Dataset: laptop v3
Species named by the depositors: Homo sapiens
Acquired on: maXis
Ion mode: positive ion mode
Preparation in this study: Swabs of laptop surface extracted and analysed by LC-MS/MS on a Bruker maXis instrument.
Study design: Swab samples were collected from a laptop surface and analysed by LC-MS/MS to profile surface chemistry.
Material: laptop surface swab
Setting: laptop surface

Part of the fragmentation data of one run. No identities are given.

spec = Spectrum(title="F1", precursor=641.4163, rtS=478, masses=[233.224, 265.255, 283.248, 317.170, 347.219, 608.912, 620.741, 621.181, 622.691, 623.030, 624.943, 637.718, 637.893, 638.461, 638.746, 639.435, 639.751, 641.417], heights=[7.3, 9.8, 7.3, 11.2, 10.4, 6.9, 7.5, 7.0, 7.2, 7.2, 8.6, 10.7, 8.6, 7.0, 13.0, 15.6, 17.7, 100.0])

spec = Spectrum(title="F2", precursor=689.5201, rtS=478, masses=[261.151, 267.121, 307.147, 361.233, 377.214, 655.459, 686.451, 687.505, 689.520], heights=[0.5, 0.6, 0.8, 1.5, 0.6, 0.6, 0.5, 1.8, 100.0])

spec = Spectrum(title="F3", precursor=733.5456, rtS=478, masses=[158.970, 233.072, 263.124, 431.276, 475.349, 477.365, 619.420, 643.435, 650.937, 711.423, 712.109, 712.415, 728.995, 729.986, 731.534, 731.784, 731.936, 733.545], heights=[1.9, 1.3, 1.4, 1.6, 1.9, 1.3, 1.6, 1.3, 1.4, 2.0, 1.5, 1.7, 1.5, 1.3, 4.6, 1.5, 1.5, 100.0])

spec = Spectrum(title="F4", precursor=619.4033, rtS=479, masses=[335.182, 335.217, 582.403, 582.906, 583.406, 583.911, 616.431, 617.440, 619.405], heights=[4.7, 4.1, 100.0, 83.1, 49.1, 9.7, 8.0, 22.6, 58.6])

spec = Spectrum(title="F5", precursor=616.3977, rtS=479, masses=[582.405, 582.905, 583.406, 583.910], heights=[100.0, 78.4, 30.9, 10.2])

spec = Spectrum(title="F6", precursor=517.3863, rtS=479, masses=[47.995, 111.086, 133.092, 151.116, 154.029, 162.149, 184.072, 231.015, 235.124, 261.146, 262.147, 344.160, 449.310, 459.331, 514.412, 515.368, 515.460, 517.381], heights=[7.9, 7.7, 8.6, 10.3, 7.3, 7.3, 8.1, 9.0, 7.5, 100.0, 38.8, 7.5, 8.1, 7.7, 9.8, 8.8, 10.1, 56.3])

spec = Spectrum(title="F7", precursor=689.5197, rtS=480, masses=[91.056, 191.059, 265.962, 267.112, 333.172, 361.231, 409.249, 433.217, 655.453, 655.959, 667.386, 675.459, 685.476, 686.476, 686.493, 687.454, 687.736, 689.519], heights=[1.0, 1.4, 1.0, 0.9, 1.0, 1.5, 1.1, 1.8, 1.4, 1.1, 1.3, 1.0, 1.2, 1.2, 1.9, 2.1, 0.9, 100.0])

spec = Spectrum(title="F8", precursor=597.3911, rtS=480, masses=[217.120, 226.948, 305.304, 315.159, 326.207, 344.193, 345.205, 526.516, 533.389, 548.668, 560.387, 577.375, 582.974, 593.409, 594.400, 595.398, 595.734, 597.390], heights=[4.2, 5.1, 4.4, 4.9, 4.3, 5.3, 12.3, 4.1, 7.3, 4.7, 5.8, 4.1, 5.1, 5.6, 11.0, 15.6, 6.2, 100.0])

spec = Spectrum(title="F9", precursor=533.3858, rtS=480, masses=[113.056, 192.199, 227.124, 244.781, 249.113, 272.149, 276.810, 357.222, 384.025, 435.783, 446.675, 447.310, 495.841, 505.335, 515.302, 531.043, 531.365, 533.382], heights=[3.2, 3.1, 3.1, 3.4, 3.0, 3.1, 3.5, 5.1, 3.1, 3.3, 3.3, 3.5, 3.3, 3.5, 3.3, 3.0, 5.9, 100.0])

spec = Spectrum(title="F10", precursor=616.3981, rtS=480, masses=[411.361, 581.888, 582.404, 582.904, 583.408, 583.911, 613.425, 614.398, 614.740], heights=[5.3, 4.3, 100.0, 71.5, 43.2, 9.5, 9.6, 4.3, 4.1])

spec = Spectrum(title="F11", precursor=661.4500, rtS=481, masses=[61.041, 151.101, 159.145, 317.167, 379.239, 403.239, 406.232, 505.362, 576.897, 583.917, 591.418, 626.935, 658.473, 659.442, 659.484, 659.774, 659.948, 661.448], heights=[4.7, 4.6, 4.5, 6.2, 5.9, 6.1, 4.3, 5.0, 6.2, 4.5, 4.4, 5.0, 5.0, 12.1, 14.5, 6.3, 5.2, 100.0])

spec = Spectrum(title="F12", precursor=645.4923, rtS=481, masses=[145.105, 193.095, 209.079, 265.965, 277.139, 317.165, 347.217, 352.364, 390.292, 454.406, 503.284, 557.012, 576.376, 630.507, 635.901, 643.016, 643.475, 645.491], heights=[0.8, 0.8, 1.7, 1.2, 0.8, 1.1, 1.3, 0.8, 0.9, 0.9, 0.8, 0.9, 1.3, 0.9, 0.8, 1.0, 3.0, 100.0])

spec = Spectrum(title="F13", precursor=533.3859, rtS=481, masses=[103.059, 129.988, 149.096, 149.140, 215.033, 249.106, 249.137, 279.147, 282.282, 317.173, 366.427, 406.043, 422.232, 502.330, 531.387, 531.435, 531.838, 533.380], heights=[4.3, 4.2, 4.2, 3.8, 4.0, 5.5, 3.7, 4.0, 4.0, 3.8, 4.0, 4.0, 4.0, 4.4, 4.4, 8.9, 4.6, 100.0])

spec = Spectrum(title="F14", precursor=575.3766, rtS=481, masses=[113.073, 129.987, 173.150, 235.128, 291.146, 304.977, 347.246, 369.255, 377.223, 388.683, 527.908, 539.894, 572.363, 572.409, 573.391, 573.426, 573.487, 575.377], heights=[5.5, 7.1, 5.4, 5.2, 5.7, 5.1, 5.3, 5.5, 7.0, 5.3, 5.2, 7.1, 7.0, 7.1, 10.9, 25.7, 5.9, 100.0])

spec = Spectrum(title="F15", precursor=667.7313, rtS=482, masses=[226.955, 311.297, 345.205, 430.922, 582.395, 601.468, 602.450, 602.497, 627.386, 633.434, 634.950, 649.988, 664.467, 664.523, 665.417, 665.466, 665.503, 667.731], heights=[10.2, 5.5, 6.0, 6.0, 4.8, 12.8, 5.7, 5.1, 5.7, 12.4, 7.3, 6.6, 6.0, 7.8, 12.4, 10.5, 7.6, 100.0])

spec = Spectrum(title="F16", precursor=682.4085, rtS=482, masses=[109.100, 349.191, 365.143, 531.344, 597.382, 601.052, 610.193, 625.440, 630.383, 647.415, 660.078, 660.708, 678.495, 678.975, 679.471, 680.449, 680.511, 682.410], heights=[13.8, 15.4, 24.0, 18.7, 16.6, 15.0, 13.1, 13.4, 13.1, 12.9, 27.7, 32.3, 24.4, 15.7, 60.2, 32.5, 33.6, 100.0])

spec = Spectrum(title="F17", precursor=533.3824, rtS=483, masses=[79.880, 90.975, 111.082, 129.988, 181.126, 227.163, 249.105, 393.713, 421.701, 428.223, 430.489, 449.289, 515.367, 530.996, 531.358, 531.433, 531.601, 533.381], heights=[2.8, 2.6, 2.6, 2.6, 2.4, 2.4, 2.3, 2.9, 2.4, 2.3, 2.5, 3.1, 2.5, 2.7, 3.8, 2.7, 3.3, 100.0])

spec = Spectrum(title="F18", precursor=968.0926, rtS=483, masses=[226.953, 533.385, 534.451, 634.885, 770.339, 897.546, 963.068, 963.623, 964.478, 964.630, 965.102, 965.613, 965.630, 965.648, 966.007, 966.388, 966.511, 968.092], heights=[4.3, 10.5, 4.0, 5.2, 3.7, 6.0, 5.6, 4.5, 3.4, 4.6, 5.2, 4.5, 5.6, 7.7, 4.8, 3.9, 4.5, 100.0])

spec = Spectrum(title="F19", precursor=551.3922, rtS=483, masses=[49.920, 117.068, 239.125, 240.127, 246.120, 268.298, 281.187, 295.155, 297.148, 313.286, 343.779, 368.783, 369.215, 443.704, 482.554, 547.400, 549.422, 551.389], heights=[8.0, 8.2, 16.6, 8.4, 8.2, 11.3, 9.5, 14.0, 8.7, 10.9, 8.6, 9.1, 8.4, 8.2, 8.2, 9.8, 11.8, 100.0])

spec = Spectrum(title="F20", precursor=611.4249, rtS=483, masses=[313.263, 411.356, 488.298, 530.423, 547.405, 582.404, 585.380, 595.134, 608.028, 608.366, 608.429, 608.464, 608.875, 609.398, 609.433, 609.453, 609.709, 611.426], heights=[2.6, 2.1, 1.6, 2.0, 1.7, 3.5, 1.7, 1.9, 1.6, 2.9, 2.6, 3.2, 2.0, 3.4, 2.9, 2.3, 1.6, 100.0])

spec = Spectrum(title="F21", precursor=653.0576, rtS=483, masses=[226.950, 254.187, 337.102, 362.949, 395.374, 563.422, 582.910, 583.405, 619.420, 620.898, 630.083, 650.436, 650.453, 650.472, 650.903, 651.375, 651.467, 653.052], heights=[7.1, 8.1, 8.2, 6.9, 9.6, 8.6, 7.5, 7.0, 10.4, 10.3, 7.3, 7.3, 10.5, 8.6, 8.3, 8.5, 24.2, 100.0])

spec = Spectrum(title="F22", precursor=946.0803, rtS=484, masses=[226.951, 237.145, 255.117, 302.219, 380.770, 433.241, 499.362, 736.513, 737.524, 900.412, 909.069, 942.774, 943.536, 943.594, 943.651, 943.878, 944.544, 946.078], heights=[3.1, 2.0, 2.1, 2.3, 2.1, 2.3, 2.4, 2.2, 3.3, 2.6, 3.7, 2.4, 2.4, 3.3, 3.4, 2.3, 2.3, 100.0])

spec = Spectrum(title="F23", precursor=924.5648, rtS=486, masses=[203.122, 261.112, 362.927, 459.335, 736.538, 769.730, 920.579, 920.651, 921.428, 921.479, 921.644, 922.005, 922.530, 922.626, 922.743, 922.884, 923.012, 924.564], heights=[4.2, 4.7, 4.4, 5.5, 8.5, 4.2, 6.7, 4.9, 6.4, 4.3, 10.0, 45.8, 4.3, 6.8, 4.2, 4.9, 18.5, 100.0])

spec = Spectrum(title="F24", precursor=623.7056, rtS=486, masses=[121.097, 226.967, 282.281, 355.212, 563.426, 574.724, 587.369, 587.883, 590.920, 608.380, 620.450, 620.905, 621.097, 621.397, 621.450, 621.640, 622.043, 623.707], heights=[15.9, 19.7, 15.9, 17.1, 15.6, 18.5, 39.1, 15.6, 18.5, 18.3, 22.3, 15.4, 16.2, 29.6, 81.7, 17.7, 15.6, 100.0])

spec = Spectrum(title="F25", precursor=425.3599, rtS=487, masses=[95.098, 107.086, 115.056, 119.086, 131.090, 135.083, 145.100, 147.114, 183.128, 187.148, 196.127, 199.137, 227.192, 267.113, 383.295, 393.349, 411.362, 425.360], heights=[3.1, 5.4, 3.0, 3.1, 3.9, 3.2, 4.1, 3.9, 3.0, 3.2, 3.3, 3.1, 3.5, 3.2, 3.0, 4.3, 4.4, 100.0])

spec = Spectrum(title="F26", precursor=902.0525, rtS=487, masses=[226.951, 362.930, 425.375, 430.912, 477.364, 478.365, 847.072, 880.551, 887.770, 897.609, 898.568, 899.051, 899.281, 899.588, 899.635, 899.955, 900.067, 902.051], heights=[1.7, 1.5, 1.7, 3.3, 3.8, 1.5, 1.3, 1.4, 1.6, 1.5, 1.7, 2.8, 1.4, 2.7, 4.1, 1.9, 2.0, 100.0])

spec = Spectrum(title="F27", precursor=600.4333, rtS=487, masses=[115.112, 173.154, 174.154, 185.134, 226.948, 231.197, 255.154, 272.197, 289.233, 317.171, 345.204, 347.280, 371.240, 429.282, 561.388, 597.406, 597.453, 598.371], heights=[18.4, 100.0, 11.6, 24.4, 14.7, 26.3, 11.4, 14.0, 13.6, 13.7, 23.4, 15.6, 17.0, 13.0, 11.5, 11.4, 15.1, 13.4])

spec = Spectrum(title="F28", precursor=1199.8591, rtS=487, masses=[175.108, 263.166, 275.095, 297.124, 335.989, 362.929, 389.133, 403.262, 613.319, 738.537, 759.926, 906.417, 1001.538, 1197.029, 1197.178, 1197.845, 1197.906, 1199.857], heights=[1.1, 1.2, 1.1, 1.2, 1.2, 1.6, 1.2, 1.2, 1.1, 1.2, 1.2, 1.3, 1.3, 1.6, 1.2, 1.3, 1.2, 100.0])

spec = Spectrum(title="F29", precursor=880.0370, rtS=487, masses=[451.354, 452.357, 453.362, 469.362, 877.033, 880.038], heights=[79.0, 30.6, 6.2, 6.4, 3.6, 100.0])

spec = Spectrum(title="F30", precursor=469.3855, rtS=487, masses=[95.080, 217.102, 226.953, 288.259, 293.897, 322.178, 357.773, 402.695, 406.764, 427.297, 455.967, 463.920, 465.313, 466.344, 467.381, 469.383], heights=[6.9, 6.0, 6.7, 5.6, 8.0, 9.4, 4.0, 4.0, 5.6, 5.3, 3.6, 4.2, 7.3, 4.7, 11.3, 100.0])
